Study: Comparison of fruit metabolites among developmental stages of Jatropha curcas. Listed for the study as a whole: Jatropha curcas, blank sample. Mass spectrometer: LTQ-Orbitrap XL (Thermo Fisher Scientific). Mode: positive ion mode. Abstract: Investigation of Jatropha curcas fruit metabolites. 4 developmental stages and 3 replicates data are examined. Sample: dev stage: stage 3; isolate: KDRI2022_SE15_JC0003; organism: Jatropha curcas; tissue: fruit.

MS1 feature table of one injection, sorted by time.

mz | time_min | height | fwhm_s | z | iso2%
746.694 | 5.40 | 4.4e4 | 11 | - | -
790.607 | 5.40 | 4.2e4 | 7 | - | -
426.822 | 5.42 | 1.9e5 | 12 | - | -
678.707 | 5.42 | 1.9e5 | 10 | - | -
594.745 | 5.42 | 1.8e5 | 12 | - | -
762.668 | 5.42 | 1.8e5 | 14 | - | -
846.630 | 5.42 | 1.5e5 | 11 | - | -
848.628 | 5.42 | 1.2e5 | 10 | - | -
764.666 | 5.42 | 1.1e5 | 10 | - | -
932.590 | 5.42 | 1.1e5 | 10 | - | -
209.105 | 5.42 | 9.4e4 | 22 | - | -
782.638 | 5.42 | 9.1e4 | 11 | - | -
897.597 | 5.42 | 9.0e4 | 8 | - | -
680.705 | 5.42 | 8.6e4 | 12 | - | -
512.782 | 5.42 | 7.7e4 | 12 | - | -
596.743 | 5.42 | 6.5e4 | 10 | - | -
206.880 | 5.42 | 5.7e4 | 10 | - | -
108.949 | 5.42 | 5.1e4 | 12 | - | -
855.617 | 5.42 | 4.9e4 | 8 | 1 | -
998.580 | 5.42 | 4.7e4 | 11 | - | -
813.636 | 5.42 | 4.6e4 | 10 | - | -
770.655 | 5.42 | 4.5e4 | 10 | - | -
854.617 | 5.42 | 4.4e4 | 7 | - | -
729.674 | 5.42 | 4.3e4 | 10 | - | -
814.635 | 5.42 | 4.3e4 | 8 | - | -
830.656 | 5.42 | 3.8e4 | 10 | - | -
862.604 | 5.45 | 4.2e5 | 11 | 1 | 88
946.566 | 5.45 | 3.3e5 | 11 | 1 | 86
737.661 | 5.45 | 1.5e5 | 6 | 1 | -
930.592 | 5.45 | 1.4e5 | 11 | - | -
821.623 | 5.45 | 1.3e5 | 11 | 1 | 33
736.662 | 5.45 | 1.0e5 | 10 | - | -
989.546 | 5.45 | 9.5e4 | 8 | 1 | -
1016.552 | 5.45 | 9.0e4 | 8 | - | -
1114.490 | 5.45 | 8.9e4 | 9 | 1 | -
1014.553 | 5.45 | 8.2e4 | 11 | - | -
950.562 | 5.45 | 8.1e4 | 11 | - | -
820.624 | 5.45 | 8.1e4 | 11 | - | -
771.655 | 5.45 | 7.1e4 | 8 | - | -
530.754 | 5.45 | 7.0e4 | 11 | - | -
